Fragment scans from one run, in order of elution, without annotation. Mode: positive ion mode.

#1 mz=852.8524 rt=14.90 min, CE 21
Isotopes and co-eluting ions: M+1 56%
737.3375|85
551.4993|100
520.5798|94
331.9200|80
329.1384|95
281.3085|84
202.0866|87
164.1304|78
100.0925|86
89.9558|92

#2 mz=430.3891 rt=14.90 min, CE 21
430.3875|8
311.2949|6
308.7411|4
296.7578|5
158.9639|100
103.9013|4
98.9843|7
64.9775|10
60.0809|10
54.0799|4

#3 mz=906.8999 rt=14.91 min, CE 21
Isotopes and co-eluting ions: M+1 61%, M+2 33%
509.9778|40
429.0883|44
355.0703|100
274.7273|46
114.9851|40

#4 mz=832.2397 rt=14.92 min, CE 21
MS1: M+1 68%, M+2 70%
832.2388|100
415.0363|7
359.0287|9
358.4276|7
355.0930|8
355.0697|58
299.0624|22
281.0518|12
221.0845|15
170.1905|9

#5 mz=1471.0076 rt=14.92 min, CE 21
1410.4222|100
1248.7275|68
1190.1962|70
1166.2139|65
878.0236|61
801.5228|68
681.8327|72
450.2603|67
202.0655|92
175.9987|65

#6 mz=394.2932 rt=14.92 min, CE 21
394.2977|50
209.1173|100
151.0275|46
150.0269|36
149.0232|55
85.9593|27
71.0856|45
62.9159|31

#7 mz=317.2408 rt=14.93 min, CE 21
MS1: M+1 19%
102.1277|100
102.0192|8
72.0576|8

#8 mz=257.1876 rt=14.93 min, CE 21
257.1873|100
250.2986|1
196.0054|2
195.0128|3
169.1765|1
147.8875|1
144.8516|1
92.8698|1

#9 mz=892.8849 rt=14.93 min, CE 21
390.1848|50
366.2017|48
242.8549|49
202.0657|65
182.0707|42
102.1279|100

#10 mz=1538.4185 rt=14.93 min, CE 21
1538.4182|100
429.0898|17
359.0274|18
357.0687|13
356.0701|17
355.0701|33
299.0626|13
225.0424|13
222.0848|13
221.0845|33

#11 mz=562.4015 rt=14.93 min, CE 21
562.4009|58
344.8055|31
88.1122|100
74.0965|27

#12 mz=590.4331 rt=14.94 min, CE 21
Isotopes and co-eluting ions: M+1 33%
452.2929|17
436.6800|15
357.2677|16
287.7863|14
102.1276|100

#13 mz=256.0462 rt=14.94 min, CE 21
256.0460|100
194.0093|59
125.1073|10
88.0757|8

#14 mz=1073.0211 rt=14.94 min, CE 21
1073.0137|100
824.3014|19
773.7323|36
597.3462|20
577.5187|21
528.8139|18
380.3331|18
352.2107|18
244.0813|19
163.8107|21

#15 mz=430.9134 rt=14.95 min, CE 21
430.9154|21
343.6990|4
331.8070|3
311.2968|3
208.9535|4
163.2027|3
158.9640|100
98.9842|5
64.9775|13
60.0809|11

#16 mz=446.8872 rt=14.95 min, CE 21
282.9936|34
270.2213|34
215.1295|34
174.9381|100
118.9574|34
88.8950|32

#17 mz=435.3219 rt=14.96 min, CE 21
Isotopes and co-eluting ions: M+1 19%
435.3255|100
379.9955|25
74.9678|25
64.9773|27

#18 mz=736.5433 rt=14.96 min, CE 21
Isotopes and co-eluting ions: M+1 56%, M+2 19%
736.5425|100
663.4515|14
619.5125|3
607.3891|10
551.3282|11
495.2676|4
141.8940|3
127.8692|4
99.9971|3
88.1120|4

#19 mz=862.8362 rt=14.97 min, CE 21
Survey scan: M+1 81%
660.8517|9
582.0123|9
557.2838|9
369.3518|100
243.8078|9
234.0660|8
229.1509|8
200.2009|48

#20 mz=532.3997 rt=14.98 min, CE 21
528.0240|35
489.7755|32
453.2081|30
179.0156|32
163.9250|29
142.1227|100
114.9361|33
107.9006|32

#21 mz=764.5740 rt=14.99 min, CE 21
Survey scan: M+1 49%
764.5741|35
102.1276|100

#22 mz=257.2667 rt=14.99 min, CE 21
257.2668|100
196.0051|2
195.0127|2
154.8404|1
62.0587|1

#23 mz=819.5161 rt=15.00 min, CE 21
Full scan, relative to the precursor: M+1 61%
415.2332|92
267.7585|89
251.1181|100
215.8896|89

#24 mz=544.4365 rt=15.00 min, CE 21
391.8187|57
377.1923|60
372.0547|58
301.9143|54
227.0835|100
207.0188|54
151.1790|61
144.0648|60
93.0195|56

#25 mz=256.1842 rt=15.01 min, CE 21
256.1839|100
194.0092|5
125.1070|1
88.0757|1

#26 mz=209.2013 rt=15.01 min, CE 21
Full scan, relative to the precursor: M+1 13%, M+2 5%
209.2010|100
167.0338|1
149.0233|4

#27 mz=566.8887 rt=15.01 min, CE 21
328.3419|70
327.3366|38
311.3139|100
310.3098|53
300.3092|51
299.3065|54
283.2827|52
282.2981|36
282.2787|79
158.9642|91

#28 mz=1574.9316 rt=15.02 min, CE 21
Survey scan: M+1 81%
1574.9266|100
429.0881|18
357.0687|10
356.0694|14
355.0705|49
299.0620|15
285.0097|11
281.0498|14
225.0426|15
221.0845|37

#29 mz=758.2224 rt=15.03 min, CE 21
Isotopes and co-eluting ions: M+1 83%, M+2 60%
758.2214|100
503.1081|8
429.0899|13
415.0370|16
359.0279|15
355.0702|14
299.0614|22
281.0507|14
239.0946|7
221.0843|8

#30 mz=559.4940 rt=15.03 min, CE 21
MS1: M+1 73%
544.2077|76
517.4464|100
471.8431|75
377.7719|71
373.3262|72
193.0925|61
113.9603|68

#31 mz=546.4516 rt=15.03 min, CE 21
439.6923|59
274.3264|50
249.2282|65
156.1387|100
61.0437|53

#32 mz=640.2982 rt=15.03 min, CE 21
538.5392|17
523.8912|15
450.3362|16
411.3382|16
369.1681|15
219.9316|15
132.9446|16
109.9492|17
103.1309|24
102.1278|100

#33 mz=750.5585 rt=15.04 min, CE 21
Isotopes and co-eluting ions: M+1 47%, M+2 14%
750.5579|58
88.1120|100

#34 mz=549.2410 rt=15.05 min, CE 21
435.7303|79
413.2650|100
313.3734|80
299.7917|71
253.2939|65
154.0580|69
124.0553|65

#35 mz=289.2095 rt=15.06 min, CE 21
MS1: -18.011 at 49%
151.8987|12
136.1458|13
88.1120|100

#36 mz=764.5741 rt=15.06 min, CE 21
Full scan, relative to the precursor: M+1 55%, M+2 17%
748.4707|13
693.4793|14
624.8747|16
598.5178|17
513.4124|13
425.1059|16
275.6981|15
129.8639|14
103.1313|51
102.1276|100

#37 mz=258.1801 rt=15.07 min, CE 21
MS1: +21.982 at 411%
258.1788|100
196.0049|7
85.1175|5

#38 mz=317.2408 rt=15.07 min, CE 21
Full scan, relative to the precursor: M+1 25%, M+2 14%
186.8102|11
119.0487|9
102.1276|100

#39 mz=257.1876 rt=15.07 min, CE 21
257.1875|100
224.1626|1
212.0563|1
207.0240|1
196.0057|1
195.0129|3
58.0031|1

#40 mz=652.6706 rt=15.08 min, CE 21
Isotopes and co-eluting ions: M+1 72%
580.3043|16
432.6967|16
354.1025|14
248.9347|13
214.1202|14
88.1120|100
78.1074|16

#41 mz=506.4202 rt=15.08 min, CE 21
116.1069|100
100.8708|50
73.9602|51
58.0654|49

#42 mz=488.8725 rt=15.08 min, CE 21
433.2494|59
377.1873|100
344.2112|26
177.1745|22
158.9637|38
119.9152|23
85.0183|19
80.9480|36
64.9777|27
52.0428|20

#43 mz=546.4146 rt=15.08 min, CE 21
517.0056|34
442.9935|30
442.1490|30
413.3459|30
352.9629|31
280.9179|34
229.0799|33
201.8556|38
187.1696|30
156.1382|100

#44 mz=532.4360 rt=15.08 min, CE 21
372.3960|29
335.0566|28
247.2883|32
142.1227|100

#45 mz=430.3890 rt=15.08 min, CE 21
430.3879|12
311.2934|7
164.8952|4
158.9639|100
151.9163|4
132.0799|4
98.9844|5
64.9775|13
60.0808|9

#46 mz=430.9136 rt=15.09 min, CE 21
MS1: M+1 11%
430.9151|15
351.8990|3
334.8715|3
266.2777|3
175.0421|3
158.9639|100
68.9656|4
64.9775|10
60.0809|11

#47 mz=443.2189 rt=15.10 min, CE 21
443.2181|100
368.2546|30
276.2255|33
96.0909|33
57.9199|28
54.8931|31

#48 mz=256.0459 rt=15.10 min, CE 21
256.0461|100
194.0093|53
125.1072|8

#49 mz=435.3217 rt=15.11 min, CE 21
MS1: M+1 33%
435.3253|100
368.2876|27
202.9718|25
119.0890|27
114.8506|24
96.0938|25
84.0986|31

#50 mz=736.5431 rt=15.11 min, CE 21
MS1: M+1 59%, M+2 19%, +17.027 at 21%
736.5433|100
694.1722|3
663.4512|14
607.3924|15
583.2177|3
551.3262|8
324.1537|3
281.3142|3
223.9453|3
186.8761|3

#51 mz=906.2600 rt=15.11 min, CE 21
906.2554|100
703.6097|20
603.0292|19
429.0890|26
355.0691|42
221.9753|22
212.0206|23
129.9818|18
101.0369|19

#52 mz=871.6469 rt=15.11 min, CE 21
675.7357|9
353.3237|11
279.9459|10
275.2761|10
209.2011|100
209.0662|10

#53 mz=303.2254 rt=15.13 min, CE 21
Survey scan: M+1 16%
115.1447|10
102.1277|100
88.1122|15
52.9240|11

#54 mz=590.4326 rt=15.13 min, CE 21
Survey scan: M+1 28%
590.4275|19
495.7593|14
401.2021|11
372.9360|12
335.7875|14
161.1236|12
147.9040|12
107.1174|14
102.1277|100
99.8622|11

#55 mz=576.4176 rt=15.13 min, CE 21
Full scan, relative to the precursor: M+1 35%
355.0724|37
157.8925|43
102.1277|62
97.0554|31
88.1120|100

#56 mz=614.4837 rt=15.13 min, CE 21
614.4846|100
480.8267|24
458.0934|22
334.2370|21
170.0941|21
150.9835|20
133.0860|32
89.0054|20
82.0340|21

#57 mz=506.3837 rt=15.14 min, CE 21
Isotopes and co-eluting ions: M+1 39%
506.3876|78
181.1891|52
131.8615|52
130.8790|60
102.1279|100

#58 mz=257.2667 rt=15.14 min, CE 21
257.2668|100
208.1916|1
196.0051|2
195.0126|3

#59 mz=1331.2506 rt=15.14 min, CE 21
752.7080|39
508.2261|45
479.2181|42
231.2112|38
183.0982|37
163.1477|73
161.1324|62
151.1478|43
149.1322|100
147.1165|46

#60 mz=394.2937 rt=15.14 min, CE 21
394.2970|52
374.4581|47
364.4123|52
281.2548|47
231.2348|46
220.0423|55
209.1171|100
150.0268|88
109.8749|45
104.0123|48

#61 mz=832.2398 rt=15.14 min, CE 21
832.2366|100
819.6129|8
429.0870|10
415.0384|11
355.0699|55
299.0619|16
285.0078|7
281.0518|7
239.0957|9
221.0843|12

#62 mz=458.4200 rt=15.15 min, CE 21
301.2733|85
284.9318|87
273.2001|100
256.9345|81
253.1568|85
211.1513|80
201.9699|86
88.1121|98
84.0186|79
63.0665|94

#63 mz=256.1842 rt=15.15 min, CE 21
256.1841|100
194.0093|6
125.1072|1

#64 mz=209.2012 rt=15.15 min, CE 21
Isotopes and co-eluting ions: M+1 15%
209.2010|100
167.0339|1
149.0232|4

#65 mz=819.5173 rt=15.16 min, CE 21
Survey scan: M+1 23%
265.2640|62
156.1745|100
150.8503|83
148.9376|74
102.1276|68
99.1197|63

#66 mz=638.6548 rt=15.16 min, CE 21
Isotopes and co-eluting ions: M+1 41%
428.3686|12
422.2249|12
279.8107|12
272.8403|11
249.0467|15
126.0571|14
103.1312|21
102.1276|100

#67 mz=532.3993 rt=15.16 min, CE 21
484.7867|48
476.4716|37
144.0566|40
142.1229|100
57.0433|42

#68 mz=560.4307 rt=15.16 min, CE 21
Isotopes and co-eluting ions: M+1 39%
498.3536|80
463.7256|72
285.0078|76
192.8159|74
170.1541|100
158.9641|100
84.0455|68
82.0535|86

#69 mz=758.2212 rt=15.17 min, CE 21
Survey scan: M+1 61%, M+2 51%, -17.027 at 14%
758.2211|100
503.1066|14
429.0902|13
415.0368|14
359.0292|15
355.0706|16
341.0184|9
299.0620|28
281.0509|15
239.0946|9

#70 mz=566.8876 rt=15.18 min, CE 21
430.9146|63
328.3398|75
311.3135|76
310.3308|59
310.3098|83
299.3073|40
283.2830|49
282.2992|45
282.2792|51
158.9641|100

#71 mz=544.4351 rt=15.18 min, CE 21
312.2779|57
300.1977|65
257.0008|71
227.0835|100
154.1586|80
104.1298|62

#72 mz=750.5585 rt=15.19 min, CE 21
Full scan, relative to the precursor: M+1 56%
750.5582|55
88.1120|100

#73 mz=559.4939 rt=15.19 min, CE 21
517.4466|83
475.4008|100
455.1132|52
270.2563|53
112.9460|49
65.0557|48
64.0765|46
62.0861|50

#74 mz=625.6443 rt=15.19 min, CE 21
625.6393|71
569.3195|27
513.2554|20
110.0753|17
107.0147|18
88.1120|100
87.9525|17

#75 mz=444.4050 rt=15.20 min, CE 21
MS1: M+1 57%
429.0886|83
396.0193|68
200.8857|75
74.0963|100
67.0374|72

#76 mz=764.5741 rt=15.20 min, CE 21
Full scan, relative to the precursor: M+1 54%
764.5742|36
102.1277|100

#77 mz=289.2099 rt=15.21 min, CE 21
282.2808|10
175.1855|9
97.1237|11
88.1121|100

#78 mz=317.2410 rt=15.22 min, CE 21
299.1631|9
187.8443|9
176.0480|9
176.0376|10
102.1277|100
66.9571|8

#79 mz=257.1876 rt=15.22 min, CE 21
257.1875|100
196.0051|2
195.0129|2
141.9843|1
139.0388|1
88.0758|2
66.8835|1
54.9248|1

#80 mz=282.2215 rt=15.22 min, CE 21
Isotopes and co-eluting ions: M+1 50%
282.2218|100
265.2149|4
160.9658|5
151.8524|4

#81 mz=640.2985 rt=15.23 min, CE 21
511.8365|15
354.1339|20
138.9256|17
103.1311|21
102.1276|100
100.9533|18
100.0038|16

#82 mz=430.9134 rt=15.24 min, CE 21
430.9153|16
347.1889|3
311.2939|3
295.8543|3
290.2654|3
203.1979|3
158.9640|100
95.0906|3
64.9774|11
60.0808|8

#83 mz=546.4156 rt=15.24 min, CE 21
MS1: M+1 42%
524.4542|36
496.8788|42
184.9415|38
156.1382|100
73.9065|39

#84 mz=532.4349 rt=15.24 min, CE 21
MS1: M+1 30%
405.0630|35
350.7303|27
212.0619|31
142.1227|100

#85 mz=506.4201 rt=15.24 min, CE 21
440.2835|76
425.1191|75
157.9187|79
116.1071|100
102.1277|93
65.9053|71
60.0810|83

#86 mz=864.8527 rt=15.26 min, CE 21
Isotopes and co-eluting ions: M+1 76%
726.4321|5
431.4613|5
369.3516|100
364.1482|5
243.2107|6
202.1808|5
200.2012|5
102.1276|6
101.0298|5
97.0207|5

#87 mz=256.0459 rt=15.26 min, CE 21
256.0461|100
194.0092|62
125.1074|10
88.0756|9

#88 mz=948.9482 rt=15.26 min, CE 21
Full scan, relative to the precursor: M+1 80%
728.3818|13
519.2512|10
210.9468|10
196.0530|12
143.0426|9
102.1277|100

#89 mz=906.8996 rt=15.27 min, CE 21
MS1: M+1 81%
906.8957|61
443.1702|50
429.0894|100
355.0696|83
299.0611|50
250.8047|43
239.0945|51
221.1440|59
215.9649|51
103.9299|43

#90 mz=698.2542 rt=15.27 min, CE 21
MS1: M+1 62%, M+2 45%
698.2542|100
299.0622|55
295.1030|46
221.0848|54
168.0434|22
105.1065|26

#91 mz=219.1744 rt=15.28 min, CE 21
219.1743|100
153.1941|2
93.8939|2
92.9402|2
86.0685|2
85.8966|2
49.9375|2

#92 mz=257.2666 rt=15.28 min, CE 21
257.2668|100
203.1115|1
196.0050|1
195.0124|4
175.1283|1
153.1802|1
147.9107|1
109.1193|1
107.8649|1
60.9744|1

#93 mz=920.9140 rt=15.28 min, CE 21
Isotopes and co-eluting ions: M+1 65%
674.5886|22
541.8561|23
432.5198|22
328.1693|22
203.0852|100
187.8488|20
185.0711|21
174.0217|19

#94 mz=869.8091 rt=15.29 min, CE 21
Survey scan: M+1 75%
869.8074|100
762.1917|6
635.0165|5
582.8716|5
501.4643|12
237.8290|6
146.8774|6

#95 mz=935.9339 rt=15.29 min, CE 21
904.5572|57
598.5448|60
511.9106|68
255.2730|68
202.0658|100
201.9781|65

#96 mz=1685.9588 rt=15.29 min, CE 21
1187.2949|53
355.0696|100
242.2937|48
239.0957|61

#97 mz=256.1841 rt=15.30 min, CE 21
256.1841|100
194.0092|5
125.1072|1
88.0757|1

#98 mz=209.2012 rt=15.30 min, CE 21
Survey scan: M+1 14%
209.2010|100
149.0233|4

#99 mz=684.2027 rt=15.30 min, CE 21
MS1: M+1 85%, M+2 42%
684.2026|100
549.5168|5
429.0884|40
359.0287|19
355.0706|26
341.0179|14
239.0945|7
221.0842|10
174.9995|5
73.0468|10

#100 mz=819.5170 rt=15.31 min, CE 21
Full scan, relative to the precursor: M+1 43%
346.7224|52
296.9543|47
275.8506|49
156.1747|100
102.1282|50

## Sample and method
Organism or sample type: Homo sapiens; human cytomegalovirus
Acquired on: Thermo Orbitrap Exploris 240
Preparation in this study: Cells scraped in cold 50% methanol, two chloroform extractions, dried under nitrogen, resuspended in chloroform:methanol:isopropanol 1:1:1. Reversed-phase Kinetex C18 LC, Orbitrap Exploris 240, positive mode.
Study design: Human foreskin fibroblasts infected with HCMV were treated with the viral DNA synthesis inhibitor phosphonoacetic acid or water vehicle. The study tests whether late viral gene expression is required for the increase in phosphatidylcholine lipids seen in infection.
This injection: time: 72 hours post infection; treatment: HCMV infection with vehicle (water); strain: primary human foreskin fibroblasts (HFF); material: cultured primary fibroblast cells; method: positive mode, reversed phase C18
Project: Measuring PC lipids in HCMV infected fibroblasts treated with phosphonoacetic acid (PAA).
